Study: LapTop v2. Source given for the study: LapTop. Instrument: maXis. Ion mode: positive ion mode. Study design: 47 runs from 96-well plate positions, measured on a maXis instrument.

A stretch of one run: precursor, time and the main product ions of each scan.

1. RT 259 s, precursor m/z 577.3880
(575.3140,999)
(574.3072,313)
(522.3187,251)
(521.3144,611)
(517.2761,290)
(503.2979,300)
(465.2856,424)
(463.2699,532)
(462.2568,277)
(437.2578,620)
(379.2028,251)
(377.2206,284)
(365.1936,300)
(347.1413,274)
(337.2002,418)
(301.1038,255)
(295.1498,310)
(291.1651,265)
(267.1584,255)
(261.1077,271)
(223.1369,251)
(177.0547,320)

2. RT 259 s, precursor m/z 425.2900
(423.2453,999)
(314.9973,364)
(307.0193,357)
(289.1158,364)
(251.1310,417)
(249.1151,496)
(221.1152,344)
(217.1120,417)
(217.0523,344)
(177.0509,370)
(167.1055,337)
(165.0880,549)
(163.0756,344)
(159.1163,337)
(154.1416,351)
(149.0904,397)
(146.0299,364)
(145.0990,682)
(143.0796,364)
(129.0869,357)
(117.0683,529)
(53.0838,344)

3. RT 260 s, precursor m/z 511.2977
(509.3023,768)
(509.2387,999)
(508.3402,604)
(508.2970,641)
(473.3615,432)
(436.2851,440)
(389.1217,470)
(275.0939,432)
(267.1552,656)
(247.1698,417)
(212.0775,432)
(209.1139,849)
(208.1036,656)
(198.1285,447)
(181.1010,522)
(173.0963,768)
(163.1089,455)
(151.0717,507)
(126.0704,425)
(120.0508,417)
(111.0763,440)
(108.0209,432)

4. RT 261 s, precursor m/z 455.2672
(437.2174,183)
(383.1732,114)
(311.1808,120)
(285.1363,125)
(269.1304,134)
(268.1236,202)
(267.1183,999)
(249.1067,108)
(246.1379,167)
(245.1367,435)
(227.0610,118)
(213.0769,105)
(212.0970,162)
(211.0936,855)
(209.0493,105)
(197.0884,99)
(171.1015,347)
(155.0844,106)
(153.0902,130)
(135.0833,147)
(125.0949,327)
(97.1034,114)

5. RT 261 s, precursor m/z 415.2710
(397.2188,245)
(371.2326,232)
(317.2330,253)
(233.0856,261)
(227.1265,535)
(198.1199,328)
(196.1067,236)
(193.1635,240)
(185.1506,245)
(181.0514,303)
(172.1091,232)
(171.1018,999)
(167.0698,344)
(153.0890,634)
(149.0805,232)
(145.0677,236)
(142.0774,307)
(136.0812,232)
(126.0993,232)
(125.0943,875)
(117.0707,390)
(107.0838,572)

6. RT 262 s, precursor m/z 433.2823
(431.2543,78)
(417.2512,58)
(415.2309,102)
(397.2173,73)
(246.1409,161)
(245.1379,963)
(228.1335,171)
(227.1279,999)
(189.1142,111)
(175.1107,61)
(172.1089,82)
(171.1010,828)
(153.0874,76)
(149.0975,55)
(126.0953,77)
(125.0971,488)
(111.0788,64)
(109.0650,68)
(107.0851,124)
(105.0692,53)
(101.0976,68)
(97.1007,138)

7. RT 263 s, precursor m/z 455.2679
(452.2691,196)
(448.2589,200)
(393.2474,348)
(355.2364,200)
(268.1328,386)
(267.1189,999)
(252.0753,241)
(249.0912,272)
(245.1355,682)
(233.1494,203)
(233.0887,210)
(212.0954,245)
(211.0936,624)
(183.0891,193)
(173.0909,217)
(167.0873,200)
(149.0939,207)
(131.0818,262)
(121.1041,193)
(97.0995,296)
(88.9895,193)
(48.9220,196)

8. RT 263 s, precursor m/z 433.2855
(417.2420,93)
(415.2321,72)
(398.2240,69)
(397.2178,88)
(333.2027,67)
(293.1327,66)
(245.1375,505)
(235.0871,75)
(228.1328,130)
(227.1275,999)
(181.0526,92)
(172.1068,96)
(171.1005,719)
(167.1088,69)
(151.0365,66)
(125.0971,218)
(109.0629,70)
(107.0865,137)
(105.0689,65)
(98.1073,79)
(97.1012,90)
(91.0530,69)

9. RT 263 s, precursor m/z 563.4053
(561.3374,999)
(549.3038,216)
(547.3318,270)
(545.3378,221)
(545.3079,213)
(503.2829,295)
(449.2768,281)
(447.2671,261)
(422.2579,238)
(421.2651,255)
(365.2319,287)
(363.2137,213)
(351.1666,201)
(350.1700,216)
(323.1917,199)
(317.1427,221)
(293.1664,199)
(279.1553,199)
(265.1407,326)
(249.1535,230)
(249.1103,213)
(117.0720,287)

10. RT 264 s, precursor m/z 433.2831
(431.2549,34)
(417.2581,37)
(415.2310,126)
(398.2240,32)
(397.2229,169)
(246.1396,58)
(245.1387,538)
(228.1309,165)
(227.1282,999)
(189.1108,70)
(172.1051,32)
(171.1017,541)
(153.0904,64)
(135.0780,33)
(126.0992,44)
(125.0964,217)
(117.0697,26)
(107.0852,128)
(107.0477,27)
(105.0717,34)
(101.0581,31)
(97.1008,113)

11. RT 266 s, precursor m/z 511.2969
(509.3128,452)
(509.2683,375)
(509.2595,217)
(491.3231,229)
(479.3069,190)
(341.1649,226)
(323.1457,309)
(321.2499,238)
(301.1161,271)
(293.1724,202)
(291.1622,181)
(281.1392,187)
(267.1157,999)
(265.1316,256)
(249.1203,178)
(233.1161,256)
(233.0736,253)
(216.0670,178)
(203.1052,294)
(165.0864,271)
(123.0896,187)
(45.9705,184)

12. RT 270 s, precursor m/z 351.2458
(349.1953,999)
(349.1525,331)
(273.1415,352)
(236.1653,359)
(235.9362,338)
(235.0939,359)
(206.1147,359)
(197.1204,464)
(191.1459,338)
(180.0748,331)
(180.0321,373)
(179.0356,323)
(167.1029,380)
(160.0809,352)
(158.1120,345)
(156.1105,401)
(149.0952,345)
(147.1166,359)
(135.0732,534)
(121.0639,373)
(119.0897,436)
(93.0666,331)

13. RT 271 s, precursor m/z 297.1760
(279.2054,33)
(214.1014,34)
(209.0858,33)
(199.0558,34)
(170.0565,32)
(166.0788,32)
(165.0630,37)
(153.0841,40)
(133.0629,104)
(129.0733,37)
(115.0534,55)
(113.0783,46)
(108.0516,113)
(107.0867,37)
(107.0487,999)
(106.9965,40)
(105.0689,51)
(95.0530,36)
(81.0720,41)
(79.8874,42)
(72.9055,32)
(47.9519,40)

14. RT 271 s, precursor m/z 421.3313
(419.2708,409)
(419.2433,999)
(407.2574,258)
(404.2690,220)
(403.2813,556)
(401.2677,327)
(396.1826,241)
(361.2471,258)
(243.9880,211)
(236.1286,211)
(234.1040,228)
(212.0724,224)
(179.1100,211)
(178.0745,263)
(141.0732,224)
(139.0550,263)
(135.0741,323)
(121.0486,258)
(116.0602,215)
(115.0534,211)
(106.0766,224)
(104.9348,224)

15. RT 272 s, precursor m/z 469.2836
(467.2274,538)
(453.2833,398)
(432.2462,493)
(281.1338,999)
(249.1483,449)
(245.1396,544)
(211.0874,405)
(197.1332,386)
(187.1140,367)
(185.1372,360)
(172.1106,360)
(159.0802,405)
(146.0971,360)
(133.1025,538)
(131.0849,468)
(130.0806,373)
(123.0962,379)
(123.0786,493)
(111.0751,493)
(109.0658,392)
(107.0579,360)
(101.0499,360)

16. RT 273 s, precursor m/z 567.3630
(565.3709,999)
(564.3649,197)
(548.3649,72)
(450.2769,116)
(449.2895,195)
(449.2323,88)
(448.2698,85)
(423.1958,75)
(363.2191,76)
(351.1770,94)
(309.1680,138)
(291.1868,78)
(265.1426,134)
(252.1378,80)
(251.1218,198)
(233.1136,83)
(167.0655,78)
(165.0869,79)
(159.1187,81)
(145.0294,78)
(123.0427,101)
(105.0693,75)

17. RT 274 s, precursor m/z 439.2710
(437.2678,222)
(436.2732,999)
(366.2383,136)
(267.1213,107)
(255.0948,107)
(240.0992,113)
(227.0659,111)
(221.1163,117)
(217.1880,115)
(209.1105,115)
(196.1015,109)
(195.0979,119)
(188.1145,117)
(177.0799,128)
(169.1050,105)
(155.1083,115)
(147.0770,113)
(144.0612,122)
(135.1147,111)
(131.0622,105)
(119.0862,105)
(110.0996,119)

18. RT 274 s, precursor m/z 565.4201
(563.3597,999)
(562.3379,150)
(547.3563,149)
(450.2909,94)
(449.2928,96)
(447.2731,162)
(421.2545,78)
(393.2288,74)
(391.2287,75)
(379.2039,95)
(367.2436,78)
(363.2139,81)
(331.2031,82)
(309.1682,75)
(293.1367,101)
(278.1778,82)
(277.1779,76)
(265.1334,75)
(251.1653,95)
(251.1256,212)
(249.1444,80)
(195.1170,93)

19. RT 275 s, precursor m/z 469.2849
(467.3380,575)
(467.2731,848)
(467.2353,686)
(451.2322,555)
(449.2364,777)
(407.2744,606)
(291.1901,555)
(266.0660,747)
(239.0250,545)
(237.2054,565)
(218.1238,616)
(192.0679,575)
(173.0805,575)
(171.0927,848)
(163.1127,999)
(159.1162,545)
(153.0890,545)
(140.0651,606)
(125.0943,767)
(105.0703,757)
(95.0887,565)
(95.0503,666)

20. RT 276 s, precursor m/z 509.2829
(507.2904,999)
(461.2818,219)
(435.2638,254)
(419.2234,193)
(351.2019,260)
(329.1295,193)
(291.1616,260)
(248.1397,187)
(247.0914,254)
(227.1673,184)
(212.0694,181)
(183.1010,254)
(182.0869,187)
(177.0904,184)
(177.0666,193)
(165.0910,263)
(159.1137,193)
(153.0911,250)
(147.1203,190)
(135.0833,181)
(133.0988,720)
(109.0658,203)

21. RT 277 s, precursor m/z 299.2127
(249.1369,118)
(241.2368,225)
(240.2321,999)
(221.1594,111)
(199.0981,111)
(197.0914,105)
(183.1781,103)
(178.1161,116)
(168.1095,109)
(167.9084,128)
(161.1267,92)
(160.1086,105)
(149.1024,122)
(149.0005,130)
(145.1013,113)
(143.0629,120)
(126.9427,92)
(107.0846,101)
(95.0879,96)
(93.0762,101)
(91.0518,92)
(46.9546,133)

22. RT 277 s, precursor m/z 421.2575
(421.2599,562)
(419.2428,999)
(418.2710,166)
(405.3024,144)
(401.2629,224)
(377.2417,166)
(365.2914,144)
(362.2406,163)
(304.1616,141)
(265.1619,166)
(259.1572,152)
(256.0931,147)
(235.1251,216)
(233.1146,681)
(211.0925,340)
(204.0076,152)
(193.0282,158)
(181.1035,144)
(163.1118,149)
(157.1019,288)
(147.0896,149)
(135.0850,172)

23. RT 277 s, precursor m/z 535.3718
(533.3089,636)
(518.3209,185)
(477.2835,178)
(461.2493,139)
(434.2644,109)
(433.2498,113)
(420.2405,227)
(419.2409,572)
(393.2241,162)
(377.1927,161)
(335.1813,220)
(309.1634,152)
(249.1456,220)
(247.1312,100)
(193.1182,107)
(185.0780,103)
(184.0718,999)
(166.0639,113)
(137.0613,117)
(125.0004,127)
(111.0781,106)
(104.1054,153)

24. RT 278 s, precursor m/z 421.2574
(421.2538,274)
(419.2429,999)
(418.2753,84)
(403.3045,98)
(373.1956,80)
(362.2255,99)
(361.2405,96)
(331.1912,77)
(305.1889,77)
(280.1231,75)
(277.1212,96)
(266.1471,75)
(244.1526,81)
(237.1441,112)
(234.1130,98)
(233.1164,229)
(231.1295,86)
(211.0973,139)
(195.1253,86)
(143.0842,114)
(123.0873,120)
(108.0436,75)

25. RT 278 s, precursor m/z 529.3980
(527.3372,999)
(527.2435,585)
(515.2971,471)
(514.3007,569)
(511.3244,739)
(502.2705,479)
(473.2515,544)
(417.2198,658)
(403.1992,650)
(400.0828,479)
(333.1628,691)
(331.1788,479)
(265.2071,479)
(261.1095,504)
(217.1411,504)
(184.0690,739)
(182.1299,479)
(177.1368,528)
(159.1146,715)
(149.0961,683)
(130.0805,495)
(107.0566,463)

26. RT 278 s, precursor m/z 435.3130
(433.2537,999)
(433.1851,376)
(418.2592,554)
(417.2554,598)
(415.2387,484)
(389.2246,637)
(375.2320,356)
(365.2152,382)
(335.1811,637)
(335.1765,541)
(319.1398,376)
(317.1731,388)
(285.1209,363)
(229.1425,426)
(217.1270,363)
(217.0444,497)
(205.1194,401)
(195.1124,515)
(188.1472,369)
(161.1014,369)
(125.0276,350)
(105.0762,388)

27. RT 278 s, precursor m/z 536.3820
(534.3152,258)
(533.3170,191)
(519.3275,226)
(518.3124,128)
(517.3126,178)
(477.2814,255)
(434.2560,138)
(419.2386,558)
(394.2278,132)
(393.2208,206)
(335.1830,416)
(319.1512,174)
(291.1597,143)
(279.1532,129)
(251.1207,151)
(249.1463,202)
(193.1195,197)
(184.0733,999)
(177.0585,135)
(163.0736,163)
(149.1007,138)
(125.0001,230)

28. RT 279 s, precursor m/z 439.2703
(437.2904,213)
(436.2759,999)
(436.2242,195)
(362.9956,202)
(341.1739,213)
(267.1187,281)
(255.9531,210)
(253.1232,187)
(241.1467,198)
(218.1033,191)
(217.1499,202)
(211.1386,198)
(211.0962,273)
(198.1452,180)
(195.1039,363)
(185.0425,198)
(171.1656,183)
(167.0849,337)
(161.1318,198)
(160.1212,180)
(135.0810,180)
(109.0298,183)

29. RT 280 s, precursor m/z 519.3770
(517.3062,999)
(516.3014,229)
(503.3272,587)
(501.3254,304)
(461.2870,238)
(461.2264,232)
(447.2650,226)
(431.2761,247)
(419.2357,265)
(417.2629,322)
(345.1781,265)
(337.1000,259)
(335.1904,223)
(331.1768,226)
(327.1145,235)
(319.1765,286)
(291.1888,277)
(251.1220,307)
(227.1242,313)
(180.1014,223)
(133.1001,244)
(131.0827,265)

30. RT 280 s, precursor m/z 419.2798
(417.2617,612)
(417.2253,603)
(361.2382,654)
(359.2179,465)
(322.1345,551)
(319.1896,517)
(292.1275,551)
(279.2021,474)
(261.1356,525)
(245.1402,680)
(229.1476,999)
(227.1257,973)
(185.1372,465)
(173.1276,508)
(171.0990,672)
(170.9966,465)
(157.0485,465)
(153.0866,620)
(145.1008,474)
(125.0997,879)
(124.0556,551)
(74.8781,482)

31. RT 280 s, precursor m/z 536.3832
(534.3181,258)
(533.3093,316)
(518.3133,270)
(517.3077,182)
(419.2420,323)
(379.2095,168)
(377.1874,153)
(336.1878,182)
(335.1839,366)
(319.1831,226)
(293.1718,191)
(292.1626,174)
(279.1507,197)
(277.1832,174)
(221.1209,178)
(207.0988,210)
(185.0769,264)
(184.0733,999)
(167.0685,145)
(141.0223,201)
(124.9980,323)
(123.0773,300)

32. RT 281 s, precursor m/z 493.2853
(491.2914,488)
(490.2913,163)
(449.2691,105)
(393.2240,114)
(306.1373,126)
(305.1354,344)
(287.0619,126)
(249.1103,999)
(245.1414,137)
(233.1149,150)
(226.0629,111)
(225.1161,133)
(225.0803,109)
(178.0605,102)
(171.1013,171)
(163.1126,178)
(159.0921,150)
(148.1250,166)
(135.0787,118)
(133.1001,126)
(107.0502,107)
(97.1055,102)

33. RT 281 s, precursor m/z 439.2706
(437.2816,999)
(437.2487,395)
(436.2709,568)
(394.2142,410)
(381.2267,453)
(377.2507,381)
(308.1702,467)
(272.2123,395)
(256.1633,388)
(251.1184,381)
(239.0621,403)
(238.0915,381)
(227.1315,381)
(189.1908,482)
(175.1069,819)
(167.0798,431)
(161.0982,503)
(149.0952,949)
(141.0153,417)
(138.0697,388)
(135.0858,403)
(95.0860,719)

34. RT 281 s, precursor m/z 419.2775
(417.2612,888)
(417.2303,398)
(395.2414,303)
(361.2361,535)
(360.2213,409)
(337.3247,283)
(319.1532,368)
(240.1641,298)
(233.1133,585)
(227.1292,500)
(207.1381,283)
(194.1240,288)
(193.1286,272)
(172.1020,277)
(135.1149,283)
(131.0896,272)
(125.0959,469)
(121.0618,449)
(111.0784,298)
(107.0822,605)
(105.0710,999)
(93.0686,272)

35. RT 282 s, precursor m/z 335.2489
(317.2068,999)
(275.1235,734)
(264.2366,638)
(247.1540,614)
(226.1465,542)
(205.1935,686)
(197.1025,542)
(189.1332,710)
(161.0535,542)
(155.1083,542)
(151.0440,662)
(147.0384,638)
(133.0626,770)
(132.0813,578)
(127.0771,602)
(123.0984,602)
(121.1033,914)
(121.0595,529)
(107.0826,542)
(107.0476,529)
(91.0480,554)
(49.9034,602)

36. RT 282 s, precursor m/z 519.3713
(517.3106,999)
(501.3201,286)
(419.2468,493)
(385.1697,245)
(381.2201,258)
(377.2234,292)
(361.2405,283)
(345.2027,239)
(333.1767,292)
(333.0104,245)
(319.1944,277)
(319.1572,236)
(317.1739,264)
(315.1608,248)
(291.1859,408)
(229.1203,270)
(163.1145,251)
(151.0378,305)
(131.0827,229)
(123.0417,302)
(105.0673,465)
(86.0172,277)

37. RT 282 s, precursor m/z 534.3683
(531.3647,161)
(531.3190,279)
(517.3063,253)
(477.2845,163)
(475.2521,216)
(419.2434,544)
(393.2291,261)
(335.1806,212)
(334.2057,181)
(333.1738,249)
(305.1603,169)
(291.1557,241)
(277.1715,249)
(227.1265,165)
(191.1077,173)
(185.0710,192)
(184.0741,999)
(166.0634,165)
(124.9997,159)
(105.0670,163)
(104.1067,240)
(98.9820,204)

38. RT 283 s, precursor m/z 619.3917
(617.3632,999)
(602.3669,385)
(601.3810,288)
(561.3105,295)
(505.3029,392)
(503.2944,804)
(483.2813,322)
(417.2634,311)
(391.2426,396)
(377.2328,428)
(347.1798,322)
(335.1791,361)
(333.2041,311)
(319.1896,303)
(308.1850,346)
(281.1393,311)
(234.1222,295)
(227.1286,350)
(177.0614,295)
(171.1041,404)
(165.0900,424)
(141.0899,284)

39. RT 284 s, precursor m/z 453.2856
(451.3521,180)
(451.2639,999)
(450.2443,257)
(449.4598,202)
(391.2422,382)
(341.1811,174)
(337.1819,177)
(267.1468,186)
(266.1406,199)
(227.1297,244)
(195.1042,219)
(193.0924,180)
(187.1102,186)
(185.0938,177)
(173.0976,180)
(171.0797,193)
(167.0385,174)
(163.1128,254)
(155.0860,186)
(139.0456,170)
(131.0940,170)
(119.0874,186)

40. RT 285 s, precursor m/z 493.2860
(491.2965,999)
(477.9404,195)
(461.2985,189)
(417.2643,236)
(405.0538,183)
(391.1892,181)
(379.1942,183)
(319.1821,210)
(305.1351,192)
(291.1898,262)
(289.1439,259)
(249.1069,291)
(227.0532,178)
(209.1183,216)
(199.1487,192)
(173.0934,300)
(157.0932,216)
(149.0939,291)
(134.0682,186)
(133.0994,253)
(121.0681,253)
(119.0851,186)

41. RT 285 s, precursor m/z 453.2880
(451.3165,247)
(451.2657,999)
(391.2528,266)
(339.1820,271)
(337.1269,303)
(321.0500,252)
(309.8965,247)
(267.1254,303)
(261.1247,271)
(245.0826,555)
(233.1493,345)
(221.1532,266)
(177.0850,285)
(169.1189,266)
(165.8736,308)
(165.0602,257)
(162.9541,257)
(159.1171,280)
(149.1411,280)
(149.0974,247)
(93.1144,285)
(66.9535,243)

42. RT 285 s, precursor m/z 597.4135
(595.3465,843)
(594.3286,609)
(580.3608,302)
(439.2253,323)
(410.2531,323)
(409.2573,999)
(379.2084,357)
(361.1955,306)
(353.2279,961)
(297.1036,281)
(293.1690,411)
(289.1393,319)
(267.1161,394)
(264.1652,302)
(227.1280,277)
(223.1286,411)
(211.0994,403)
(203.1467,453)
(201.1245,386)
(175.1059,449)
(151.1122,315)
(139.0478,289)

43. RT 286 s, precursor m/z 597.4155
(595.3380,999)
(523.3029,279)
(521.2670,415)
(409.2564,627)
(379.2048,315)
(361.2006,243)
(353.2244,652)
(335.2186,243)
(295.1954,279)
(269.1237,240)
(269.0943,272)
(267.1191,279)
(251.1212,286)
(243.0662,340)
(217.0883,243)
(211.0963,412)
(193.1193,261)
(191.1059,272)
(173.1338,261)
(171.0997,329)
(150.0971,297)
(147.0865,301)

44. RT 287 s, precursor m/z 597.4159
(595.3322,999)
(594.3365,620)
(579.3471,768)
(479.2594,412)
(440.2245,428)
(439.2293,779)
(427.2539,472)
(421.2213,412)
(406.1514,384)
(370.2042,417)
(353.2325,642)
(349.1975,450)
(309.1657,335)
(275.1959,335)
(205.1194,335)
(203.0683,379)
(165.0880,390)
(125.0957,488)
(119.0915,340)
(107.0835,467)
(107.0496,521)
(105.0699,467)

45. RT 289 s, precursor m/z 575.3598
(573.3408,236)
(573.2919,157)
(559.3051,192)
(503.3384,159)
(387.2028,257)
(379.2054,162)
(363.2091,189)
(361.1988,181)
(351.1835,235)
(335.2173,334)
(333.1967,208)
(245.1367,182)
(227.1281,999)
(213.1106,440)
(199.0957,177)
(171.1004,456)
(157.0854,224)
(139.0758,233)
(135.0795,218)
(125.0953,160)
(111.0806,196)
(107.0850,201)

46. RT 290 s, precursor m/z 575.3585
(557.2948,174)
(461.2461,237)
(419.2353,199)
(415.2380,152)
(387.2011,310)
(379.2060,277)
(375.2114,164)
(363.2156,139)
(335.2198,322)
(333.1602,141)
(325.1611,155)
(267.1510,245)
(229.1416,155)
(227.1275,999)
(213.1110,300)
(194.1322,158)
(171.1026,188)
(157.0858,330)
(153.0901,306)
(125.0968,207)
(125.0600,277)
(121.0633,157)

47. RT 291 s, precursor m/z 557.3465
(555.3452,842)
(555.3054,916)
(554.3114,684)
(501.2508,657)
(417.2062,647)
(373.2050,657)
(361.2308,694)
(277.2141,647)
(277.1788,657)
(271.1601,860)
(245.1310,851)
(227.1345,999)
(213.1097,814)
(209.1146,759)
(193.1233,860)
(157.1066,990)
(157.0835,712)
(153.0940,823)
(147.0770,740)
(133.0870,657)
(119.0854,916)
(117.0702,675)

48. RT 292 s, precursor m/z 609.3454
(607.4113,877)
(607.3473,690)
(607.3108,999)
(606.4114,900)
(437.2322,608)
(435.1948,783)
(421.1732,713)
(417.2250,426)
(407.2558,397)
(385.1581,415)
(367.2704,403)
(307.1851,450)
(293.1709,520)
(289.1768,392)
(280.1799,409)
(267.1456,485)
(265.0810,397)
(227.1259,701)
(209.0769,917)
(171.1084,549)
(95.0841,403)
(92.9669,397)

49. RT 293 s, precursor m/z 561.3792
(559.3275,881)
(543.3176,512)
(503.2984,269)
(448.2648,362)
(445.2548,345)
(421.2543,324)
(401.2149,478)
(388.2276,440)
(373.2150,504)
(369.2283,269)
(317.1925,269)
(279.1570,359)
(229.1445,359)
(227.1254,594)
(213.1133,594)
(191.1018,501)
(189.1090,397)
(171.1014,999)
(153.0891,368)
(125.0964,941)
(107.0837,359)
(97.1044,469)

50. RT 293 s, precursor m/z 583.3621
(581.3200,971)
(580.3557,388)
(423.2091,392)
(410.2284,312)
(409.2222,488)
(397.2172,396)
(395.2061,999)
(387.2410,280)
(373.2273,396)
(349.1945,304)
(335.1876,276)
(227.1283,280)
(211.0939,520)
(197.0928,336)
(183.1002,280)
(179.1088,376)
(143.0842,348)
(137.0561,332)
(125.0965,348)
(123.1227,428)
(123.0819,288)
(107.0852,344)

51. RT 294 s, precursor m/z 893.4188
(581.3262,148)
(501.2764,129)
(359.2183,126)
(351.1669,135)
(265.0822,129)
(247.0580,205)
(201.0901,135)
(195.1058,134)
(188.0927,142)
(185.1317,142)
(183.1002,145)
(178.0572,237)
(177.0541,999)
(175.0753,129)
(159.1212,197)
(151.0750,164)
(149.0605,161)
(146.0318,124)
(145.0291,375)
(137.0599,383)
(131.0553,135)
(119.0861,126)

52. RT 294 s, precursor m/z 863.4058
(861.4285,216)
(506.2217,206)
(503.2974,214)
(484.2959,192)
(435.2787,229)
(308.1071,221)
(292.0731,203)
(239.1264,179)
(232.1183,192)
(227.1241,190)
(211.0970,243)
(201.0557,203)
(197.1286,264)
(195.0990,211)
(184.0731,359)
(177.0528,999)
(151.0806,185)
(145.0270,543)
(143.0820,208)
(137.0592,245)
(123.0807,187)
(122.0329,219)

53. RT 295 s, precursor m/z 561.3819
(559.3233,999)
(543.3339,298)
(449.2756,150)
(421.2643,187)
(401.2166,187)
(377.2252,152)
(373.2190,196)
(363.2205,185)
(347.2299,148)
(335.1817,199)
(317.1750,245)
(277.1516,181)
(267.1609,218)
(249.1127,163)
(245.1397,174)
(235.1365,161)
(227.1293,300)
(213.1078,196)
(207.1079,148)
(179.1046,157)
(171.1068,159)
(119.0853,174)

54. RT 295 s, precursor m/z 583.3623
(581.3353,999)
(580.3572,225)
(506.3521,176)
(399.2023,233)
(395.2068,310)
(363.2123,201)
(339.2225,239)
(319.1934,215)
(292.1900,160)
(283.2135,187)
(281.1425,168)
(278.1797,160)
(277.1788,171)
(261.1154,201)
(227.1256,217)
(161.0913,223)
(157.0945,185)
(152.1177,185)
(125.0947,263)
(123.0785,187)
(110.0704,160)
(109.0650,166)

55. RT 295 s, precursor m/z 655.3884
(653.3473,999)
(652.3642,294)
(609.3217,319)
(594.3218,287)
(543.3060,283)
(493.2474,255)
(467.2299,312)
(465.2477,393)
(455.2183,397)
(453.2663,301)
(437.2071,620)
(423.2437,390)
(413.2100,330)
(391.2110,287)
(345.2113,259)
(306.1505,252)
(291.1583,287)
(239.0988,252)
(223.1273,252)
(211.0947,259)
(209.1231,340)
(149.0914,259)

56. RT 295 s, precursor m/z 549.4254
(547.3572,999)
(546.3506,135)
(533.3097,119)
(531.3691,89)
(529.3630,106)
(449.2969,139)
(431.2770,135)
(365.2032,125)
(335.1846,89)
(319.2286,96)
(305.1612,87)
(279.1538,111)
(277.1367,90)
(249.1437,111)
(249.1030,136)
(245.1378,94)
(239.1818,106)
(219.1294,102)
(193.1226,183)
(191.1073,105)
(165.0900,89)
(125.1038,105)

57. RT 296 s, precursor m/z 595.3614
(593.3630,695)
(593.3248,999)
(477.3020,433)
(435.2024,376)
(421.2045,357)
(407.2479,409)
(407.1987,385)
(387.2354,409)
(377.1886,566)
(361.1550,362)
(351.2160,557)
(289.1851,400)
(265.1395,533)
(249.1065,357)
(245.0825,447)
(211.0975,400)
(209.0782,414)
(205.0550,362)
(125.0943,381)
(123.0432,476)
(109.0621,419)
(107.0866,424)

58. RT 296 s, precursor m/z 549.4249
(547.3572,999)
(546.3459,79)
(533.2944,82)
(531.3066,82)
(529.3426,140)
(503.3271,86)
(449.2763,140)
(433.2604,98)
(393.2320,81)
(387.2336,140)
(359.2482,79)
(351.1667,71)
(350.2060,72)
(333.2005,103)
(279.1588,77)
(263.1603,95)
(217.1440,119)
(193.1223,193)
(191.1062,88)
(171.1009,180)
(125.0982,145)
(107.0836,94)

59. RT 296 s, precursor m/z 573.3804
(571.3237,822)
(570.4413,395)
(570.3348,567)
(554.3208,442)
(435.2370,380)
(419.2428,999)
(413.2151,718)
(361.1983,473)
(359.1915,515)
(357.1468,349)
(335.1903,421)
(277.1755,609)
(263.0709,370)
(261.1125,479)
(249.1461,416)
(228.1302,437)
(227.1290,708)
(205.1214,531)
(193.1209,473)
(171.1001,437)
(147.1145,411)
(95.0818,395)

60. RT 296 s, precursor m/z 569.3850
(567.3457,999)
(567.2842,434)
(566.4105,237)
(566.3680,374)
(409.2252,267)
(400.2260,229)
(387.2251,205)
(381.2231,776)
(265.1366,291)
(227.1220,191)
(211.1525,180)
(211.0948,353)
(193.1180,224)
(191.1018,197)
(183.0986,232)
(163.1107,221)
(147.1170,224)
(145.0486,215)
(143.0885,186)
(125.0997,248)
(123.0785,213)
(107.0879,482)

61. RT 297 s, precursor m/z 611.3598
(609.3304,229)
(608.3387,147)
(569.3591,133)
(438.2162,197)
(437.2157,599)
(425.2044,124)
(424.1971,229)
(423.1988,999)
(383.1624,109)
(283.1500,124)
(249.1159,179)
(228.1337,127)
(227.1271,480)
(213.1082,283)
(211.0908,452)
(197.0788,229)
(171.1015,225)
(149.0563,112)
(136.1277,106)
(125.0983,290)
(109.1011,120)
(97.1055,127)

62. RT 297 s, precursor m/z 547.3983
(545.3447,999)
(529.3438,367)
(389.2323,367)
(387.2400,549)
(359.2459,375)
(351.2368,340)
(351.1756,359)
(347.1891,351)
(345.2040,312)
(307.2105,403)
(295.1944,304)
(279.1483,340)
(249.1507,363)
(229.1487,328)
(227.1182,517)
(207.1351,328)
(193.1186,332)
(191.1026,498)
(173.0936,355)
(125.0964,608)
(119.0441,359)
(97.1140,347)

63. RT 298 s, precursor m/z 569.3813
(567.3436,999)
(567.2732,390)
(566.3735,319)
(553.2974,286)
(490.2791,241)
(451.3146,238)
(409.2129,420)
(379.2101,301)
(348.0844,267)
(293.2131,405)
(291.1495,316)
(288.1938,282)
(267.1573,331)
(246.1371,279)
(227.1294,264)
(171.1016,457)
(171.0460,245)
(163.1136,316)
(125.0947,368)
(109.1024,290)
(107.0850,282)
(105.0714,576)
